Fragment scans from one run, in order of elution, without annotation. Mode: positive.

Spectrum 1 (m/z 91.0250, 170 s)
mzs = [56.966,70.013,79.018]
intensities = [100,5,13]

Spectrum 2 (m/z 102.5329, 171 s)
mzs = [56.965,70.013,79.018,88.024]
intensities = [100,14,52,19]

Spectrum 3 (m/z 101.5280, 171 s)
mzs = [56.965,70.013,79.018,88.023]
intensities = [100,18,55,18]

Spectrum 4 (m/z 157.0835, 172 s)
mzs = [53.940,56.965,74.932,74.938,92.948,97.992,115.964,116.002,133.975,157.084]
intensities = [6,100,5,12,5,17,21,10,5,6]

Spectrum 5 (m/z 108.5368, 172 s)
mzs = [56.965,67.055,77.001,79.055,81.070,86.007,95.011]
intensities = [28,43,11,8,30,100,10]

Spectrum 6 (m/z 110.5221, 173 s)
mzs = [56.966,60.045,72.938,77.999,79.019,87.004,88.005,88.024,96.010,97.010]
intensities = [21,10,6,11,9,100,51,16,11,38]

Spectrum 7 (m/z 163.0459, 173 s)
mzs = [56.966,80.946,84.960,98.956,116.966,122.019,138.034,139.982,140.030,163.046]
intensities = [5,35,18,10,59,7,8,100,83,36]

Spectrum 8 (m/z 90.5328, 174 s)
mzs = [56.966,79.018,88.024]
intensities = [100,13,9]

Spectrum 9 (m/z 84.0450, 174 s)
mzs = [56.050,60.958,72.028,84.045]
intensities = [21,3,2,100]

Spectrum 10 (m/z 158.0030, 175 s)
mzs = [56.965,78.998,97.008,106.992,125.003,130.008,148.019]
intensities = [5,24,70,58,100,6,5]

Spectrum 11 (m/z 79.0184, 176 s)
mzs = [56.965,58.505,61.011,63.998,67.510,71.268,76.516,79.022]
intensities = [100,4,7,23,20,4,5,32]

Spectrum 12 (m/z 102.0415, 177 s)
mzs = [56.965,70.013,79.018,88.024]
intensities = [100,14,54,26]

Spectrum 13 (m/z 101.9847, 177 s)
mzs = [56.965,70.013,79.018,88.024]
intensities = [100,13,47,23]

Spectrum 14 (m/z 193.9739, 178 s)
mzs = [58.066,107.049,135.044]
intensities = [23,19,100]

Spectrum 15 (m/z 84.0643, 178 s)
mzs = [56.050]
intensities = [100]

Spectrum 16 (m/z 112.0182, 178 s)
mzs = [56.965,61.040,68.008,70.923,70.926,70.942,77.013,88.953,89.002,98.008]
intensities = [44,19,26,4,4,16,92,5,100,76]

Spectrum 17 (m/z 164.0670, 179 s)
mzs = [56.965,82.014,100.025,116.966,117.966,118.035,123.041,139.982,140.982,141.025]
intensities = [6,16,100,11,12,20,5,5,15,57]

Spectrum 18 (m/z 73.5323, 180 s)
mzs = [50.532,55.055,56.050,57.034,63.822,71.030,71.210]
intensities = [6,9,100,35,7,28,27]

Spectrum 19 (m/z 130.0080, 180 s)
mzs = [60.987,74.024,78.998,84.045,88.953,97.008,106.963,120.024]
intensities = [4,5,19,9,25,100,6,30]

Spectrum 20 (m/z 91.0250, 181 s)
mzs = [56.966,58.505,67.510,76.516,79.018]
intensities = [100,5,19,4,16]

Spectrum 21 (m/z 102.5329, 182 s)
mzs = [56.965,70.013,79.018,88.024]
intensities = [100,11,41,16]

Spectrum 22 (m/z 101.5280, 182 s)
mzs = [56.965,70.013,79.018,88.024]
intensities = [100,17,53,17]

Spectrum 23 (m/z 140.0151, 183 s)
mzs = [56.966,74.097,80.946,114.089,116.966,116.972]
intensities = [22,100,8,9,30,5]

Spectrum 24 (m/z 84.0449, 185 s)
mzs = [56.050,60.958,72.028,84.045]
intensities = [23,3,1,100]

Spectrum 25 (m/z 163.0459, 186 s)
mzs = [80.946,84.960,98.956,105.034,116.966,122.019,138.034,139.982,140.030,163.046]
intensities = [32,11,10,4,56,6,7,100,97,39]

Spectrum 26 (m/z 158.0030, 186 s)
mzs = [56.965,78.998,97.008,106.992,120.024,125.003,130.008,148.019]
intensities = [4,22,70,60,4,100,7,8]

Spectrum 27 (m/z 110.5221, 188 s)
mzs = [56.966,60.045,72.938,77.999,79.018,87.005,88.005,88.024,96.010,97.010]
intensities = [21,9,6,9,12,100,51,19,13,32]

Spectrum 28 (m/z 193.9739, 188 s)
mzs = [58.066,107.049,135.044]
intensities = [26,20,100]

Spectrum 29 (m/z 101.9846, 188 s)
mzs = [56.966,70.013,79.018,88.024]
intensities = [100,12,48,25]

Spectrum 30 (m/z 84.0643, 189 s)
mzs = [56.050,60.958]
intensities = [100,4]

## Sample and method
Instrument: Q Exactive Plus
Study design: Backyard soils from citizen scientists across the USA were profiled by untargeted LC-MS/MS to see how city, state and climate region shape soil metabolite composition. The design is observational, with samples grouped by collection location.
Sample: method: C18 reverse phase, positive mode, Q Exactive Plus; state: OK; setting: city: Norman; material: backyard soil; extract: methanol/dichloromethane/ethyl acetate/acetonitrile 1:1:1:1
Study: Universtiy of Oklahoma USA soils 2019
